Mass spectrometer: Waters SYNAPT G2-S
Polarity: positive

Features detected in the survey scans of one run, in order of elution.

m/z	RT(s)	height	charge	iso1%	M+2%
83.060	266	3.8e2	-	-	-
813.254	266	3.6e2	-	-	-
377.209	266	6.6e2	-	-	-
158.036	266	4.2e2	-	-	-
264.100	266	3.4e2	-	-	-
117.999	268	5.7e2	-	-	-
157.090	268	4.4e2	-	-	-
213.018	268	4.3e2	-	-	-
363.192	268	5.3e2	-	-	-
165.603	268	3.6e2	-	-	-
239.016	268	3.2e2	-	-	-
550.607	269	7.3e2	-	-	-
277.112	269	3.5e2	-	-	-
285.324	269	3.4e2	-	-	-
135.570	269	5.3e2	-	-	-
231.058	269	4.6e2	-	-	-
457.174	269	3.8e2	-	-	-
211.149	269	3.4e2	-	-	-
183.156	269	3.4e2	-	-	-
251.062	270	5.4e2	-	-	-
193.067	271	3.7e2	-	-	-
375.193	271	3.3e2	-	-	-
287.154	271	5.1e2	-	-	-
321.154	271	4.8e2	-	-	-
427.069	271	3.7e2	-	-	-
322.133	271	3.6e2	-	-	-
305.076	271	3.3e2	-	-	-
666.556	271	3.3e2	-	-	-
338.084	274	5.1e2	-	-	-
213.165	276	4.1e2	-	-	-
156.592	276	3.6e2	-	-	-
972.276	276	3.3e2	-	-	-
171.145	276	3.5e2	-	-	-
665.556	279	5.6e2	-	-	-
365.207	279	4.9e2	-	-	-
263.031	279	4.8e2	-	-	-
304.289	279	3.5e2	-	-	-
156.082	279	3.2e2	-	-	-
367.109	279	5.3e2	-	-	-
336.144	279	3.9e2	-	-	-
329.306	279	3.6e2	-	-	-
195.008	279	3.5e2	-	-	-
813.242	279	3.5e2	-	-	-
208.987	279	3.4e2	-	-	-
178.055	279	6.7e2	-	-	-
361.177	279	5.8e2	-	-	-
257.235	279	4.7e2	-	-	-
389.114	279	4.2e2	-	-	-
305.078	280	3.9e2	-	-	-
972.280	280	3.2e2	-	-	-
444.161	281	5.1e2	-	-	-
192.066	281	4.2e2	-	-	-
213.072	281	3.9e2	-	-	-
161.049	282	7.2e2	-	-	-
135.571	282	5.0e2	-	-	-
919.280	282	4.3e2	-	-	-
120.013	283	4.7e2	-	-	-
323.170	283	3.9e2	-	-	-
444.153	283	4.5e2	-	-	-
868.276	283	4.2e2	-	-	-
351.094	284	5.3e2	-	-	-
840.748	284	4.9e2	-	-	-
365.179	284	4.3e2	-	-	-
666.556	284	3.7e2	-	-	-
264.052	284	3.6e2	-	-	-
231.101	284	6.9e2	-	-	-
377.206	284	6.9e2	-	-	-
656.217	284	5.7e2	-	-	-
813.251	284	3.6e2	2	59	-
214.086	285	4.0e2	-	-	-
551.613	288	4.2e2	-	-	-
391.222	288	3.4e2	-	-	-
232.100	288	3.3e2	-	-	-
111.024	290	4.6e2	-	-	-
427.071	290	3.3e2	-	-	-
361.351	290	3.2e2	-	-	-
444.159	293	7.2e2	-	-	-
338.088	293	5.6e2	-	-	-
348.184	293	4.2e2	-	-	-
269.107	293	3.6e2	-	-	-
351.106	293	4.9e2	-	-	-
348.170	294	5.7e2	-	-	-
365.174	294	4.9e2	-	-	-
309.085	294	4.2e2	-	-	-
161.023	294	4.4e2	-	-	-
338.081	294	3.5e2	-	-	-
280.110	294	3.3e2	-	-	-
80.982	295	3.5e2	-	-	-
947.775	295	3.3e2	-	-	-
211.149	297	4.1e2	-	-	-
97.009	297	3.6e2	-	-	-
822.713	297	3.6e2	-	-	-
132.100	297	7.0e2	-	-	-
340.176	297	5.6e2	-	-	-
550.597	297	4.8e2	-	-	-
231.059	297	3.6e2	-	-	-
279.084	297	3.2e2	-	-	-
142.035	298	4.5e2	-	-	-
87.026	298	3.4e2	-	-	-
140.115	303	3.8e2	-	-	-
395.048	304	4.9e2	-	-	-
140.965	305	5.2e2	-	-	-
338.082	305	4.5e2	-	-	-
351.105	305	4.5e2	-	-	-
456.167	305	4.2e2	-	-	-
83.060	307	3.7e2	-	-	-
656.221	307	4.9e2	-	-	-
389.114	308	5.1e2	-	-	-
257.237	308	4.4e2	-	-	-
251.072	308	4.1e2	-	-	-
157.091	308	3.4e2	-	-	-
485.201	308	5.9e2	1	45	-
120.012	308	4.3e2	-	-	-
335.169	308	3.9e2	-	-	-
220.007	308	3.3e2	-	-	-
945.777	308	3.2e2	-	-	-
348.180	308	7.2e2	-	-	-
920.277	308	6.6e2	-	-	-
655.210	308	4.5e2	-	-	-
867.282	308	4.4e2	1	73	-
814.246	308	3.7e2	2	122	-
213.092	308	6.6e2	-	-	-
237.061	308	3.5e2	-	-	-
93.999	308	3.3e2	-	-	-
256.132	311	3.9e2	-	-	-
264.097	311	3.5e2	-	-	-
366.191	311	4.0e2	-	-	-
251.062	311	3.8e2	-	-	-
443.119	311	3.8e2	-	-	-
135.570	312	6.6e2	-	-	-
256.205	312	3.5e2	-	-	-
252.028	315	3.8e2	-	-	-
265.047	316	4.1e2	-	-	-
154.130	318	6.9e2	-	-	-
150.027	318	5.9e2	-	-	-
256.129	318	4.6e2	-	-	-
220.986	318	3.7e2	-	-	-
172.160	318	3.5e2	-	-	-
140.115	319	3.5e2	-	-	-
427.064	319	3.3e2	-	-	-
117.998	321	6.6e2	-	-	-
129.100	321	3.7e2	-	-	-
551.606	321	5.3e2	-	-	-
192.067	321	5.0e2	-	-	-
325.184	321	4.2e2	-	-	-
213.164	321	4.0e2	-	-	-
365.173	321	3.8e2	-	-	-
391.221	321	3.6e2	-	-	-
363.192	321	5.7e2	-	-	-
280.111	321	3.4e2	-	-	-
218.079	321	3.4e2	-	-	-
136.007	323	5.0e2	-	-	-
668.237	323	4.7e2	-	-	-
133.061	323	3.3e2	-	-	-
354.155	324	6.1e2	-	-	-
444.159	324	5.9e2	-	-	-
96.994	324	5.6e2	-	-	-
180.993	324	4.3e2	-	-	-
273.230	324	3.8e2	-	-	-
366.192	324	3.3e2	-	-	-
231.100	324	5.1e2	-	-	-
945.779	324	4.3e2	-	-	-
251.074	324	4.6e2	-	-	-
277.112	324	4.5e2	-	-	-
383.216	324	3.9e2	-	-	-
339.165	324	3.6e2	-	-	-
127.019	324	7.1e2	-	-	-
142.035	324	5.2e2	-	-	-
167.125	324	3.9e2	-	-	-
135.027	324	3.6e2	-	-	-
275.096	324	3.6e2	-	-	-
361.080	324	3.3e2	-	-	-
135.072	325	6.9e2	-	-	-
143.585	325	6.4e2	-	-	-
126.559	325	6.1e2	-	-	-
268.255	325	5.8e2	-	-	-
152.115	325	5.1e2	-	-	-
425.134	325	4.5e2	-	-	-
157.090	325	4.2e2	-	-	-
412.094	325	3.4e2	-	-	-
338.086	325	7.2e2	-	-	-
656.217	325	6.4e2	-	-	-
116.021	325	3.9e2	-	-	-
308.151	330	4.2e2	-	-	-
221.015	330	3.6e2	-	-	-
444.153	334	3.3e2	-	-	-
360.179	334	3.5e2	-	-	-
141.100	334	3.3e2	-	-	-
131.050	334	6.4e2	-	-	-
142.036	334	6.4e2	-	-	-
375.191	334	5.1e2	-	-	-
511.126	334	5.1e2	-	-	-
144.083	334	4.5e2	-	-	-
256.206	334	3.7e2	-	-	-
298.139	334	3.7e2	-	-	-
125.024	334	3.2e2	-	-	-
866.290	335	6.1e2	-	-	-
389.210	335	5.2e2	-	-	-
325.187	335	4.6e2	-	-	-
213.165	335	4.4e2	-	-	-
